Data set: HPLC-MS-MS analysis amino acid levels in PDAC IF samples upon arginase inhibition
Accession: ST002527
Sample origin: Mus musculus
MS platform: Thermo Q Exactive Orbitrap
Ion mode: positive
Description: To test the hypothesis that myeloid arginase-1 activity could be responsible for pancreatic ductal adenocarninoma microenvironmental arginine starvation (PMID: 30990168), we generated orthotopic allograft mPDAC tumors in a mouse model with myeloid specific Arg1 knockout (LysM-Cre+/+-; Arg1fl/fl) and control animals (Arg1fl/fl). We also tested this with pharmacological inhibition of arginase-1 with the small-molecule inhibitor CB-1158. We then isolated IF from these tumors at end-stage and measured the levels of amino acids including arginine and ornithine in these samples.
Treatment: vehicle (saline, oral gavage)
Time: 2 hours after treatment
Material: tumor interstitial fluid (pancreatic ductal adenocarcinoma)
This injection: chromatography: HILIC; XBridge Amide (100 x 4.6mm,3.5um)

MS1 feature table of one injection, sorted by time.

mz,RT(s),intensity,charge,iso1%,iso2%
203.0075,260,7.4e4,-,-,-
300.9457,260,7.0e4,-,-,-
284.9720,260,5.7e4,-,-,-
236.9151,260,5.7e4,-,-,-
232.1904,260,4.6e4,-,-,-
74.0600,261,3.6e5,-,-,-
117.1133,261,1.7e5,-,-,-
275.1461,261,8.3e4,-,-,-
75.0440,261,7.8e4,-,-,-
192.2306,261,7.5e4,-,-,-
319.1722,261,7.3e4,-,-,-
289.1617,261,4.2e4,-,-,-
302.1957,261,4.0e4,-,-,-
308.0200,261,3.7e4,-,-,-
419.0972,261,3.5e4,-,-,-
225.0291,263,2.2e5,-,-,-
153.0899,263,1.9e5,-,-,-
184.0027,263,1.2e5,-,-,-
203.1831,263,6.2e4,-,-,-
240.9532,263,4.9e4,-,-,-
93.0649,263,3.9e4,-,-,-
116.1069,264,1.0e5,-,-,-
155.0869,264,6.4e4,-,-,-
98.0712,264,3.5e4,-,-,-
270.1908,266,6.4e4,-,-,-
192.1476,267,6.5e4,-,-,-
185.0918,267,3.4e4,-,-,-
230.1150,269,7.0e5,1,12,7
335.1459,269,1.6e5,-,-,-
291.1200,269,1.5e5,-,-,-
314.2168,269,1.1e5,-,-,-
175.0339,269,7.0e4,-,-,-
485.1639,269,6.1e4,-,-,-
193.1560,269,5.9e4,-,-,-
301.2228,269,5.4e4,-,-,-
212.2007,269,4.0e4,-,-,-
225.1889,269,3.5e4,-,-,-
259.2127,269,3.3e4,-,-,-
194.1172,269,3.1e4,-,-,-
206.9818,270,2.1e5,-,-,-
290.1271,270,1.2e5,-,-,-
192.1734,270,3.7e4,-,-,-
497.2350,271,3.3e5,1,17,-
191.0078,271,2.4e5,-,-,-
192.1499,271,2.2e5,-,-,-
437.2348,271,7.3e4,-,-,-
194.1662,271,6.2e4,-,-,-
175.1522,271,4.7e4,-,-,-
193.1571,271,4.4e4,-,-,-
481.2603,271,4.1e4,-,-,-
192.2574,271,3.9e4,-,-,-
143.1177,271,3.8e4,-,-,-
363.1982,271,3.4e4,-,-,-
453.2087,273,6.6e5,1,17,7
432.2794,273,4.3e5,1,20,-
476.3055,273,3.0e5,1,19,-
393.2087,273,1.3e5,1,22,-
409.1825,274,8.6e5,1,17,6
388.2532,274,5.7e5,1,17,-
349.1825,274,2.5e5,1,16,-
233.2008,274,1.0e5,-,-,-
341.2272,274,5.7e4,-,-,-
300.2011,276,9.6e5,1,12,-
344.2271,276,8.6e5,1,13,-
305.1565,276,5.5e5,1,12,-
301.2844,276,4.9e5,1,18,-
283.1747,276,1.5e5,-,-,-
327.2007,276,4.9e4,-,-,-
431.3469,276,4.0e4,-,-,-
233.0782,277,4.6e5,1,9,8
176.0916,277,3.4e4,-,-,-
261.1306,279,5.3e5,-,-,-
217.1043,279,4.7e5,1,9,-
297.2015,279,7.1e4,-,-,-
253.1751,279,3.2e4,-,-,-
109.0759,282,5.4e4,-,-,-
180.1091,282,4.1e4,-,-,-
302.2432,283,8.7e4,-,-,-
353.2315,284,2.6e5,1,22,-
262.1339,284,6.9e4,-,-,-
253.1325,284,6.5e4,-,-,-
194.0656,284,3.6e4,-,-,-
236.1661,284,3.2e4,-,-,-
475.3245,286,8.9e5,1,24,4
453.3426,286,5.2e5,1,25,-
467.1795,286,4.7e5,-,-,-
398.3117,286,4.5e5,1,18,-
174.1487,286,4.4e5,-,-,-
491.2985,286,2.9e5,1,22,-
362.2406,286,2.4e5,-,-,-
484.2059,286,9.4e4,-,-,-
470.3691,286,8.1e4,-,-,-
489.1616,286,5.7e4,-,-,-
253.1644,286,5.5e4,-,-,-
250.2011,286,4.0e4,-,-,-
173.0782,290,7.7e4,-,-,-
341.2622,290,5.4e4,-,-,-
363.2443,290,5.0e4,-,-,-
243.1813,290,3.8e4,-,-,-
192.1705,292,1.0e5,-,-,-
138.0912,292,6.6e4,-,-,-
79.0290,295,4.7e5,-,-,-
208.1540,295,3.9e4,-,-,-
357.2852,295,3.4e4,-,-,-
177.0390,296,3.4e4,-,-,-
288.2277,298,2.8e5,-,-,-
212.1178,298,5.4e4,-,-,-
168.1228,299,4.9e4,-,-,-
126.0773,301,3.3e4,-,-,-
124.0868,302,5.0e5,-,-,-
125.0820,302,3.4e4,-,-,-
83.0690,302,3.3e4,-,-,-
325.8430,303,8.7e4,-,-,-
86.0235,303,4.2e4,-,-,-
107.9667,305,8.8e4,-,-,-
280.0963,305,3.7e4,-,-,-
309.8693,305,3.6e4,-,-,-
419.1692,305,3.5e4,-,-,-
447.3460,305,3.4e4,-,-,-
399.7754,305,3.4e4,-,-,-
474.3261,305,3.3e4,-,-,-
240.8658,306,2.8e5,-,-,-
224.8919,306,2.0e5,-,-,-
298.8242,306,1.2e5,-,-,-
208.9182,306,6.1e4,-,-,-
242.8640,306,5.8e4,-,-,-
341.8170,306,5.5e4,-,-,-
164.9671,306,5.4e4,-,-,-
282.8504,306,5.1e4,-,-,-
394.3520,306,4.7e4,-,-,-
123.0915,306,4.0e4,-,-,-
356.7826,306,3.6e4,-,-,-
436.1957,306,3.2e4,-,-,-
383.8018,306,3.2e4,-,-,-
273.2282,308,1.1e5,-,-,-
314.7982,308,1.0e5,-,-,-
300.8217,308,5.6e4,-,-,-
316.7956,308,5.2e4,-,-,-
374.7540,308,4.8e4,-,-,-
148.9932,308,4.7e4,-,-,-
125.9388,308,3.9e4,-,-,-
123.9406,309,5.2e5,-,-,-
141.9127,309,2.1e5,-,-,-
181.8992,309,8.5e4,-,-,-
215.1752,309,5.8e4,-,-,-
372.7566,309,5.0e4,-,-,-
100.0392,309,4.5e4,-,-,-
358.7803,309,3.4e4,-,-,-
144.9820,311,4.5e5,-,-,-
213.8470,311,2.6e5,-,-,-
197.8730,311,2.1e5,-,-,-
271.8055,311,1.2e5,-,-,-
215.8444,311,1.2e5,-,-,-
289.7767,311,1.1e5,-,-,-
273.8028,311,9.4e4,-,-,-
287.7794,311,9.4e4,-,-,-
199.8703,311,9.4e4,-,-,-
347.7351,311,7.9e4,-,-,-
328.2323,311,6.0e4,-,-,-
255.8316,311,5.1e4,-,-,-
363.7090,311,5.0e4,-,-,-
329.7639,311,5.0e4,-,-,-
257.8289,311,4.3e4,-,-,-
125.0901,311,3.7e4,-,-,-
331.7610,311,3.6e4,-,-,-
184.0602,311,3.4e4,-,-,-
193.0015,311,3.3e4,-,-,-
80.9478,312,2.0e5,-,-,-
186.8280,312,1.9e5,-,-,-
170.8541,312,1.7e5,-,-,-
116.8907,312,1.6e5,-,-,-
188.8253,312,1.5e5,-,-,-
212.9382,312,1.4e5,-,-,-
246.7838,312,1.3e5,-,-,-
198.0103,312,1.3e5,-,-,-
244.7866,312,1.2e5,-,-,-
262.7578,312,1.1e5,-,-,-
172.8513,312,1.0e5,-,-,-
260.7605,312,8.7e4,-,-,-
196.9643,312,8.7e4,-,-,-
194.8547,312,7.8e4,-,-,-
127.1228,312,6.9e4,-,-,-
102.0912,312,6.1e4,-,-,-
345.7377,312,5.9e4,-,-,-
121.9743,312,5.5e4,-,-,-
266.1514,312,5.3e4,-,-,-
156.9837,312,5.3e4,-,-,-
230.8099,312,4.8e4,-,-,-
137.9481,312,4.6e4,-,-,-
229.1408,312,4.4e4,-,-,-
230.9163,312,4.4e4,-,-,-
134.1668,312,4.2e4,-,-,-
267.1291,312,3.4e4,-,-,-
349.7324,312,3.2e4,-,-,-
209.9870,312,3.2e4,-,-,-
265.1310,314,4.6e5,-,-,-
74.0964,314,4.3e5,-,-,-
138.9381,314,3.8e5,-,-,-
98.9186,314,3.0e5,-,-,-
207.1238,314,2.7e5,-,-,-
